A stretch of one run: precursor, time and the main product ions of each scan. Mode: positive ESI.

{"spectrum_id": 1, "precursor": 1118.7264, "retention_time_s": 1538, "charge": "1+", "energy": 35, "productMz": [913.2067, 872.2028, 681.6780, 823.8093, 664.1244, 870.0602], "rel": [10000, 9214, 5488, 4963, 3384, 2915]}

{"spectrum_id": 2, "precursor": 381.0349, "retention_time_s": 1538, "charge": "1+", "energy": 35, "productMz": [312.9525, 311.9564], "rel": [10000, 2983]}

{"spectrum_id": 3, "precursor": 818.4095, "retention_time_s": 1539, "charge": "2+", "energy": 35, "productMz": [786.6139, 736.5425, 680.0482, 777.9655, 1164.4966, 744.4656, 1165.6659, 1065.4369, 801.1537, 722.6102, 665.8232, 1221.4941, 666.4393, 994.4699, 1358.4829, 1222.5170, 472.3028, 455.1060, 687.8115, 795.9303, 688.4915, 1066.3899, 1359.5541, 735.6042, 308.2336, 966.4653, 571.5197, 730.4912], "rel": [10000, 7046, 4810, 4470, 4138, 2195, 2004, 1455, 1265, 1237, 1224, 1191, 1060, 1057, 956, 812, 809, 673, 655, 548, 528, 476, 456, 444, 441, 430, 421, 417]}

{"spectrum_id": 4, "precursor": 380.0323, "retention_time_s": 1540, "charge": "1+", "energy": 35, "productMz": [311.9367], "rel": [10000]}

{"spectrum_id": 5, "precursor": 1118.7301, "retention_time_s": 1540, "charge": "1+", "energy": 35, "productMz": [1060.1929, 858.3678, 908.5331], "rel": [10000, 3918, 1304]}

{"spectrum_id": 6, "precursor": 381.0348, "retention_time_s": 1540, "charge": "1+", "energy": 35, "productMz": [313.0355, 312.1231], "rel": [10000, 3823]}

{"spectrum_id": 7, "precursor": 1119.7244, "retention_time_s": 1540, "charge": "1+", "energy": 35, "productMz": [922.6587, 910.1006, 986.1396, 1090.2969], "rel": [10000, 9536, 6030, 3899]}

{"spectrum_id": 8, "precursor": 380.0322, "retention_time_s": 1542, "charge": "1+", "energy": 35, "productMz": [311.9183], "rel": [10000]}

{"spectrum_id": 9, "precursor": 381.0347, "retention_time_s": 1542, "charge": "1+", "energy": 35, "productMz": [313.0038, 312.0271], "rel": [10000, 3389]}

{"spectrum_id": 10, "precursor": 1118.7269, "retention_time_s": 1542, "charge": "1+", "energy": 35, "productMz": [1095.9851, 795.4650, 1011.0850], "rel": [10000, 2058, 1348]}

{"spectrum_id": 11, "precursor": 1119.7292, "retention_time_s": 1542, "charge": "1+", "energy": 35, "productMz": [888.9608, 1086.1744, 891.6409], "rel": [10000, 8799, 7812]}

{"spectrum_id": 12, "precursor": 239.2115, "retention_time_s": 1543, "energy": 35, "productMz": [221.0772, 195.0852, 131.1294, 211.0309, 168.0834, 177.1727, 103.9652, 153.1409, 212.1507, 167.0635, 219.2144, 193.1414, 83.0828, 208.9483, 161.0565, 121.1368, 159.1550, 171.1736, 183.0664, 86.0764, 85.1130, 198.1660, 200.0867], "rel": [10000, 3821, 3140, 3062, 2450, 2129, 1780, 1383, 1294, 887, 842, 798, 671, 588, 553, 544, 521, 467, 466, 439, 415, 391, 389]}

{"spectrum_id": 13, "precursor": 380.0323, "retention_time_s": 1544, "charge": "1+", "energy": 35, "productMz": [311.9700], "rel": [10000]}

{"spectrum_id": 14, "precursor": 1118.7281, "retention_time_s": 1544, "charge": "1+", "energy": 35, "productMz": [1106.4388, 977.2405], "rel": [10000, 2114]}

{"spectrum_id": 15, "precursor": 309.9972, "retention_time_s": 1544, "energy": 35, "productMz": [281.9890, 245.9527, 267.9973, 243.9962, 204.0030, 202.0222, 247.1003, 209.1689, 208.0998, 177.0241, 210.1390, 175.0672, 211.2141, 240.0518], "rel": [10000, 5381, 3611, 2686, 1826, 791, 692, 649, 419, 407, 280, 262, 254, 253]}

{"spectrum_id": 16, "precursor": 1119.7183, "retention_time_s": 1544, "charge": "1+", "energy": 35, "productMz": [990.3955, 871.3967, 794.5502, 891.9575, 1101.5703, 749.0684], "rel": [10000, 7329, 6821, 6060, 3955, 2695]}

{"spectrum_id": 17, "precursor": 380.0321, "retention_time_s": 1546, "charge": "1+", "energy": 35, "productMz": [311.9479], "rel": [10000]}

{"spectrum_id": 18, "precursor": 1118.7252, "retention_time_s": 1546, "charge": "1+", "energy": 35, "productMz": [630.2537], "rel": [10000]}

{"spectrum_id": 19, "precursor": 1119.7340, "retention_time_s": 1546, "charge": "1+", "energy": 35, "productMz": [750.7363, 795.2007, 1057.3459, 906.6465, 502.1777, 1016.5835, 1083.3383], "rel": [10000, 9834, 6221, 4380, 3918, 3789, 1209]}

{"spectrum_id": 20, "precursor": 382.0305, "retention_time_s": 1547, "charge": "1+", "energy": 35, "productMz": [313.8827], "rel": [10000]}

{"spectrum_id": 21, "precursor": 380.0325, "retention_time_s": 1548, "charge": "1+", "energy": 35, "productMz": [311.9165], "rel": [10000]}

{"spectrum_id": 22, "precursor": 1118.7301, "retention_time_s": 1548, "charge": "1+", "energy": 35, "productMz": [665.6109, 884.6284, 1021.6741, 664.1094, 681.4253, 1002.9563], "rel": [10000, 4619, 3965, 2668, 2098, 1160]}

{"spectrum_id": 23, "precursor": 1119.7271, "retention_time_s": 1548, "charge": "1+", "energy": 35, "productMz": [535.1714, 776.6808], "rel": [10000, 3308]}

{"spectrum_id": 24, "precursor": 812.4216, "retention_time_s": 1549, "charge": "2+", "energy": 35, "productMz": [737.8261, 737.1505, 680.7148, 681.4688, 789.4592, 738.4881, 1167.5042, 1166.5193, 794.6435, 723.2913, 667.4751, 724.0320, 1165.5453, 1223.4929, 1224.5654, 666.8568, 1068.4561, 1066.4395, 666.1467, 728.8059, 795.3474, 803.2542, 1164.5703, 1067.4033, 1168.5642, 1222.6107, 679.9389, 995.4771], "rel": [10000, 8232, 5435, 5083, 3706, 2959, 1963, 1614, 1471, 1376, 1366, 1188, 1168, 820, 799, 713, 667, 663, 626, 591, 579, 577, 558, 544, 494, 484, 474, 392]}

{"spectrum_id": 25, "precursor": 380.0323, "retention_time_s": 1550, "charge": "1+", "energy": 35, "productMz": [311.9692], "rel": [10000]}

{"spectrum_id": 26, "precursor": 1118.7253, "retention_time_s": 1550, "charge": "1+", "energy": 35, "productMz": [682.0688, 663.2089, 807.5250], "rel": [10000, 8892, 5864]}

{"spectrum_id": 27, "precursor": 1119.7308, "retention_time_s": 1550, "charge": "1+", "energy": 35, "productMz": [778.2870, 722.5086, 1093.0198, 485.3738, 535.2751], "rel": [10000, 7930, 4700, 4695, 1765]}

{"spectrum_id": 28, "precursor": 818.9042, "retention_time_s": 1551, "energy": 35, "productMz": [786.6091, 736.5478, 680.0472, 778.0300, 801.1272, 744.5815, 787.4717, 665.9307, 722.5798, 472.2002, 737.4924, 681.0386, 801.9881, 808.4610, 764.5153, 688.0906, 778.9578, 571.2634, 455.2993, 642.4474, 723.4942, 728.1802, 795.9675, 666.9288, 727.4365, 437.1149, 809.5303, 473.2497], "rel": [10000, 6094, 5054, 4136, 1571, 1433, 1412, 1398, 1155, 810, 663, 659, 644, 598, 573, 548, 496, 437, 389, 387, 337, 334, 304, 299, 293, 258, 250, 246]}

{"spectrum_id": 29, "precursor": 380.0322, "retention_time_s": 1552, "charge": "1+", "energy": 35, "productMz": [311.9272], "rel": [10000]}

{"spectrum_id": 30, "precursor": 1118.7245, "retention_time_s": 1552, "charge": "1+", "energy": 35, "productMz": [738.1965, 1083.6240, 793.8461, 920.0997, 746.2660, 1098.3289], "rel": [10000, 4294, 4158, 3728, 3330, 2468]}

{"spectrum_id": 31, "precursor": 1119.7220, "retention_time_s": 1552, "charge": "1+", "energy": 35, "productMz": [1075.2385, 939.5742], "rel": [10000, 3743]}

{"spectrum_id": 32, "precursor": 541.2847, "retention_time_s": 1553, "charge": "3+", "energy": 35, "productMz": [736.4963, 491.3879, 509.6703, 679.9561, 525.8294, 497.8350, 482.0423], "rel": [10000, 1128, 880, 456, 423, 281, 200]}

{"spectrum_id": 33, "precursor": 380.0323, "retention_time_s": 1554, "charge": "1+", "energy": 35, "productMz": [311.9166], "rel": [10000]}

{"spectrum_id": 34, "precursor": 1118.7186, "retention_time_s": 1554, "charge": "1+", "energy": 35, "productMz": [1067.9375, 1021.5920, 664.1587], "rel": [10000, 4634, 3293]}

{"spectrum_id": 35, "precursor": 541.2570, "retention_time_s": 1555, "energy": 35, "productMz": [491.3759, 509.6792, 525.6341, 497.7875, 482.0164, 529.1329, 404.8604, 519.5148, 533.2867, 456.2609, 524.8203, 474.9707, 483.5583, 453.8462, 396.0045, 489.1707, 489.9114, 492.3069, 406.7316, 498.5060], "rel": [10000, 6792, 4016, 2539, 975, 796, 720, 679, 675, 625, 602, 550, 450, 336, 335, 307, 264, 226, 225, 213]}

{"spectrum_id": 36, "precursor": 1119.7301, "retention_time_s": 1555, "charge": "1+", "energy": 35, "productMz": [957.3442, 935.3921, 954.6219, 723.4010, 1044.5710, 1099.7938, 1004.5422], "rel": [10000, 7593, 7124, 6509, 6138, 5796, 3044]}

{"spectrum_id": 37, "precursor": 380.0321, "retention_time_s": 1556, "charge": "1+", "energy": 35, "productMz": [311.9344], "rel": [10000]}

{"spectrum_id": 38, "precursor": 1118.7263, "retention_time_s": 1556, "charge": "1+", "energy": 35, "productMz": [1100.3633, 795.4888, 531.4097], "rel": [10000, 2048, 1597]}

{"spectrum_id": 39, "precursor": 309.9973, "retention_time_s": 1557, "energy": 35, "productMz": [282.1027, 245.9915, 268.0419, 244.0755, 204.0541, 202.0445, 247.1185, 209.1928, 208.1317, 176.9928, 218.0061, 179.9948], "rel": [10000, 5513, 3704, 2837, 1694, 901, 869, 617, 587, 582, 253, 204]}

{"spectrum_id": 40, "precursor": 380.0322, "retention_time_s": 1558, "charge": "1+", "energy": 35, "productMz": [311.9041], "rel": [10000]}

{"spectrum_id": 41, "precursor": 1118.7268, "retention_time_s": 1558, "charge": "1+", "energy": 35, "productMz": [1099.6235, 663.9466], "rel": [10000, 3950]}

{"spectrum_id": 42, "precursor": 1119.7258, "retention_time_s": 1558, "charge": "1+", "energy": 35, "productMz": [484.9211, 830.0150, 1073.7726], "rel": [10000, 1816, 1705]}

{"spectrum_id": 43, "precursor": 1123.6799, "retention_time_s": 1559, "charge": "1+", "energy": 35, "productMz": [1066.5923, 1106.5442, 1065.8369, 995.6790, 1038.6344, 1096.5676, 1067.6464, 994.8280], "rel": [10000, 2896, 1244, 732, 545, 399, 367, 323]}

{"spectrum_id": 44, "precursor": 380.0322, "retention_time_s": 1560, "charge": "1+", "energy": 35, "productMz": [311.9371], "rel": [10000]}

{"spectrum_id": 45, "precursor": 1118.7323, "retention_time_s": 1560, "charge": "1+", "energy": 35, "productMz": [956.4791, 682.0184], "rel": [10000, 5112]}

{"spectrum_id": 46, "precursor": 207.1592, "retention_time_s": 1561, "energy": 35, "productMz": [151.0953, 133.1535, 145.1345, 189.2103, 191.0959], "rel": [10000, 5273, 3477, 284, 213]}

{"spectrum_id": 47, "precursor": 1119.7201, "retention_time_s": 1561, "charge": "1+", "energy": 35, "productMz": [776.6956, 1087.1544], "rel": [10000, 3735]}

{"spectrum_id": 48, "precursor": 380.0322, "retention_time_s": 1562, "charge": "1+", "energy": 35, "productMz": [311.9559], "rel": [10000]}

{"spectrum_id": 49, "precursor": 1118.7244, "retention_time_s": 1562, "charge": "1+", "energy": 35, "productMz": [837.5178, 565.5746, 666.3181, 1101.0210], "rel": [10000, 7549, 3452, 2404]}

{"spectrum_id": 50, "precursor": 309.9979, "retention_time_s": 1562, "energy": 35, "productMz": [281.9874, 246.0421, 267.9760, 243.9880, 203.9829, 247.1409, 209.1633, 202.0211, 208.1768, 177.0307, 245.1592, 210.1320, 211.0659, 175.0567, 225.0355, 180.1344, 114.1448, 240.1057], "rel": [10000, 5654, 4653, 2734, 2156, 784, 715, 692, 431, 429, 322, 303, 287, 287, 267, 228, 215, 205]}

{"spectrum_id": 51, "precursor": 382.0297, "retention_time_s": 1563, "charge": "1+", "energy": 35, "productMz": [313.9776, 313.0859], "rel": [10000, 639]}

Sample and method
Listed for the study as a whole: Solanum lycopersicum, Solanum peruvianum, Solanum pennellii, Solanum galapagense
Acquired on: LTQ-FT (Thermo Fisher Scientific)
Sample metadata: organism: Solanum lycopersicum; tissue: fruit; cultivar: Furikoma
Data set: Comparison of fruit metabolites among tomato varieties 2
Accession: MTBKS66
